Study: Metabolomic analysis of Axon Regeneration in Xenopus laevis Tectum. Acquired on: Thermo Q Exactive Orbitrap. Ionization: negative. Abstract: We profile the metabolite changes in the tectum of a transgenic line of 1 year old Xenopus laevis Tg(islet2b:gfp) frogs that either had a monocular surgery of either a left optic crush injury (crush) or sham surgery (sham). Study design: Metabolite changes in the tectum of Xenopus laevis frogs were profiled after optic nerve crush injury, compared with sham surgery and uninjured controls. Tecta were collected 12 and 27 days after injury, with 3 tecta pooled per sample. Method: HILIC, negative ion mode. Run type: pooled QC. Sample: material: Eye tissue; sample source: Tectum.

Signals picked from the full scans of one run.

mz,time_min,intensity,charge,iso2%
152.8829,14.00,2.8e3,-,-
231.9316,14.00,2.8e3,-,-
254.9973,14.00,2.7e3,-,-
202.8021,14.00,2.6e3,-,-
179.8415,14.00,2.5e3,-,-
135.8938,14.00,2.4e3,-,-
384.9358,14.00,2.3e3,-,-
120.9268,14.00,2.3e3,-,-
240.0048,14.00,2.0e3,-,-
158.9383,14.00,1.8e3,-,-
182.9296,14.00,1.7e3,-,-
224.0773,14.00,1.6e3,-,-
398.9514,14.00,1.6e3,-,-
240.9287,14.00,1.6e3,-,-
145.9227,14.00,1.4e3,-,-
297.1533,14.00,1.2e3,-,-
342.6807,14.00,1.2e3,-,-
445.6758,14.00,1.1e3,-,-
197.8354,14.00,1.1e3,-,-
228.9028,14.00,1.1e3,-,-
152.9378,14.00,1.1e3,-,-
225.8464,14.00,1.0e3,-,-
145.0497,14.00,9.0e2,-,-
155.9103,14.00,8.4e2,-,-
210.9623,14.00,7.5e2,-,-
278.9505,14.00,7.5e2,-,-
154.8799,14.00,7.3e2,-,-
171.8599,14.00,7.2e2,-,-
191.8572,14.00,6.8e2,-,-
146.0450,14.00,6.7e2,-,-
158.9778,14.00,6.1e2,-,-
87.7258,14.00,6.0e2,-,-
326.0582,14.00,5.9e2,-,-
296.8906,14.00,5.7e2,-,-
217.8653,14.00,5.5e2,-,-
374.9069,14.00,5.2e2,-,-
168.8355,14.02,5.5e2,-,-
198.8080,14.05,2.0e4,-,-
196.8110,14.05,1.5e4,-,-
209.8335,14.05,8.5e3,-,-
164.8362,14.05,7.4e3,-,-
441.6815,14.05,4.7e3,-,-
177.8442,14.05,3.3e3,-,-
195.8160,14.05,2.9e3,-,-
256.9944,14.05,2.8e3,-,-
443.6787,14.05,2.6e3,-,-
437.6878,14.05,2.1e3,-,-
164.8993,14.05,1.6e3,-,-
179.8400,14.05,1.5e3,-,-
189.8609,14.05,1.5e3,-,-
114.0163,14.05,1.4e3,-,-
169.8629,14.05,1.0e3,-,-
174.9554,14.05,9.8e2,-,-
260.1408,14.05,9.0e2,-,-
993.5203,14.05,6.4e2,-,-
199.8346,14.05,6.0e2,-,-
168.8569,14.05,5.8e2,-,-
155.9697,14.05,5.5e2,-,-
117.0185,14.05,5.4e2,-,-
211.0584,14.08,4.1e2,-,-
258.0550,14.14,4.4e2,-,-
107.9927,14.16,5.9e3,-,-
87.7235,14.16,9.9e2,-,-
789.4936,14.16,9.8e2,-,-
188.8970,14.19,1.6e4,-,-
140.9119,14.19,7.6e3,-,-
153.8678,14.19,2.5e3,-,-
311.1691,14.19,2.5e3,-,-
182.9881,14.19,2.1e3,-,-
172.0911,14.19,1.7e3,-,-
135.0749,14.19,1.4e3,-,-
171.8314,14.19,1.4e3,-,-
252.9476,14.19,6.2e2,-,-
499.7237,14.19,5.7e2,-,-
221.8522,14.22,1.7e4,-,-
129.9748,14.22,7.6e3,-,-
135.9701,14.22,7.1e3,-,-
223.8493,14.22,5.3e3,-,-
173.0844,14.22,3.5e3,-,-
422.2306,14.22,3.0e3,-,-
135.8939,14.22,2.8e3,-,-
258.8192,14.22,2.1e3,-,-
199.7996,14.22,2.1e3,-,-
240.0047,14.22,1.7e3,-,-
163.8462,14.22,1.7e3,-,-
110.9989,14.22,9.5e2,-,-
203.9468,14.22,8.9e2,-,-
197.7333,14.22,8.3e2,-,-
130.9567,14.22,7.8e2,-,-
252.0390,14.22,6.4e2,-,-
181.9757,14.22,6.1e2,-,-
102.9557,14.28,5.3e3,-,-
180.9725,14.30,8.9e3,-,-
87.7228,14.30,9.2e2,-,-
128.9586,14.33,1.4e4,-,-
162.8382,14.33,1.2e4,-,-
190.8941,14.33,1.0e4,-,-
92.9268,14.33,1.0e4,-,-
182.0220,14.33,6.6e3,-,-
105.0174,14.33,2.6e3,-,-
177.8442,14.33,2.6e3,-,-
89.0232,14.33,1.9e3,-,-
126.9040,14.33,1.1e3,-,-
91.0255,14.33,9.7e2,-,-
172.0827,14.33,9.5e2,-,-
273.9790,14.33,5.1e2,-,-
74.9389,14.33,4.7e2,-,-
789.5246,14.36,9.0e2,-,-
789.4922,14.39,8.2e2,-,-
294.9825,14.41,5.4e2,-,-
221.8523,14.44,1.9e4,-,-
160.8412,14.44,1.7e4,-,-
198.8080,14.44,1.3e4,-,-
129.9748,14.44,6.3e3,-,-
164.8385,14.44,5.5e3,-,-
164.8354,14.44,5.0e3,-,-
195.8054,14.44,2.9e3,-,-
102.9557,14.53,7.8e3,-,-
93.0067,14.53,6.6e3,-,-
236.0806,14.53,1.1e3,-,-
136.8908,14.56,1.5e4,-,-
381.1605,14.56,1.5e4,-,-
190.8941,14.56,1.3e4,-,-
135.9701,14.56,9.8e3,-,-
186.1032,14.56,8.9e3,-,-
142.9089,14.56,8.8e3,-,-
223.8493,14.56,8.4e3,-,-
116.0029,14.56,8.1e3,-,-
164.8359,14.56,6.9e3,-,-
117.9999,14.56,6.4e3,-,-
280.0704,14.56,6.0e3,-,-
168.9119,14.56,5.4e3,-,-
135.8938,14.56,4.3e3,-,-
211.9732,14.56,4.0e3,-,-
278.0733,14.56,3.9e3,-,-
162.9021,14.56,3.6e3,-,-
70.9448,14.56,3.6e3,-,-
104.9527,14.56,3.6e3,-,-
138.8592,14.56,3.5e3,-,-
298.0967,14.56,3.3e3,-,-
115.0026,14.56,2.9e3,-,-
179.8414,14.56,2.9e3,-,-
258.8192,14.56,2.6e3,-,-
135.9200,14.56,2.3e3,-,-
144.0344,14.56,1.9e3,-,-
209.8267,14.56,1.7e3,-,-
789.5099,14.56,1.6e3,-,-
197.8354,14.56,1.4e3,-,-
329.1530,14.56,1.2e3,-,-
287.9946,14.56,1.2e3,-,-
218.8170,14.56,1.1e3,-,-
129.0547,14.56,1.0e3,-,-
391.1894,14.56,9.9e2,-,-
170.9090,14.56,9.5e2,-,-
384.1609,14.56,9.2e2,-,-
211.8306,14.56,8.9e2,-,-
160.0067,14.56,8.4e2,-,-
226.9656,14.56,7.2e2,-,-
121.0034,14.56,5.0e2,-,-
87.7278,14.61,4.3e2,-,-
160.8411,14.64,1.7e4,-,-
167.8360,14.64,6.4e3,-,-
195.8159,14.64,2.5e3,-,-
240.0047,14.64,2.4e3,-,-
117.9276,14.64,1.9e3,-,-
161.8491,14.64,1.9e3,-,-
242.0018,14.64,1.8e3,-,-
201.0321,14.64,1.8e3,-,-
217.8598,14.64,1.7e3,-,-
143.9906,14.64,1.7e3,-,-
258.9914,14.64,1.7e3,-,-
226.0486,14.64,1.5e3,-,-
176.8167,14.64,1.3e3,-,-
340.6838,14.64,1.3e3,-,-
157.8622,14.64,1.2e3,-,-
423.2075,14.64,1.1e3,-,-
184.0377,14.64,8.3e2,-,-
206.8402,14.64,7.9e2,-,-
237.0994,14.64,7.7e2,-,-
326.0583,14.64,7.6e2,-,-
134.8963,14.64,6.6e2,-,-
159.9936,14.64,5.4e2,-,-
129.9748,14.69,2.0e4,-,-
140.9119,14.69,1.8e4,-,-
127.0003,14.69,1.7e4,-,-
259.8165,14.69,1.7e4,-,-
116.9275,14.69,1.6e4,-,-
144.9226,14.69,1.6e4,-,-
136.8610,14.69,1.5e4,-,-
214.1347,14.69,1.0e4,1,-
257.0531,14.69,1.0e4,-,-
422.2307,14.69,7.2e3,-,-
118.9297,14.69,7.2e3,-,-
173.0844,14.69,6.9e3,-,-
170.9436,14.69,6.3e3,-,-
325.1847,14.69,5.8e3,1,-
238.9317,14.69,5.1e3,-,-
311.1691,14.69,4.9e3,-,-
264.9348,14.69,4.7e3,-,-
110.8979,14.69,4.6e3,-,-
199.0351,14.69,4.6e3,-,-
197.9628,14.69,4.0e3,-,-
197.0380,14.69,4.0e3,-,-
166.8343,14.69,3.9e3,-,-
256.8221,14.69,3.8e3,-,-
177.8442,14.69,3.8e3,-,-
150.9407,14.69,3.7e3,-,-
120.9268,14.69,3.7e3,-,-
152.8829,14.69,3.5e3,-,-
330.9640,14.69,3.4e3,-,-
156.0559,14.69,3.3e3,-,-
172.0834,14.69,3.3e3,-,-
256.9944,14.69,3.2e3,-,-
265.1482,14.69,3.2e3,-,-
105.0174,14.69,3.0e3,-,-
298.9433,14.69,2.9e3,-,-
171.8314,14.69,2.8e3,-,-
194.1029,14.69,2.8e3,-,-
163.9880,14.69,2.7e3,-,-
282.0674,14.69,2.7e3,-,-
145.9228,14.69,2.6e3,-,-
178.8149,14.69,2.1e3,-,-
174.0451,14.69,2.0e3,-,-
201.1223,14.69,2.0e3,-,-
130.9568,14.69,2.0e3,-,-
307.9903,14.69,1.8e3,-,-
423.2232,14.69,1.7e3,-,-
186.9176,14.69,1.6e3,-,-
208.8450,14.69,1.5e3,-,-
154.8800,14.69,1.4e3,-,-
184.0741,14.69,1.1e3,-,-
210.8420,14.69,1.1e3,-,-
293.0896,14.69,1.0e3,-,-
165.0186,14.69,1.0e3,-,-
248.9734,14.69,9.4e2,-,-
223.0835,14.69,9.2e2,-,-
110.9989,14.69,8.2e2,-,-
168.8356,14.69,7.0e2,-,-
209.0039,14.69,5.2e2,-,-
206.8682,14.75,8.5e2,-,-
158.9903,14.78,1.2e4,-,-
180.9725,14.78,7.6e3,-,-
96.9864,14.78,3.3e3,-,-
789.5285,14.78,1.4e3,-,-
174.9553,14.89,7.5e2,-,-
221.8522,14.94,1.9e4,-,-
148.0065,14.94,1.6e4,-,-
182.0220,14.94,1.1e4,-,-
153.8678,14.94,6.2e3,-,-
163.8385,14.94,5.9e3,-,-
223.8494,14.94,4.9e3,-,-
155.8648,14.94,4.1e3,-,-
169.8629,14.94,3.5e3,-,-
259.0501,14.94,3.4e3,-,-
189.8609,14.94,2.0e3,-,-
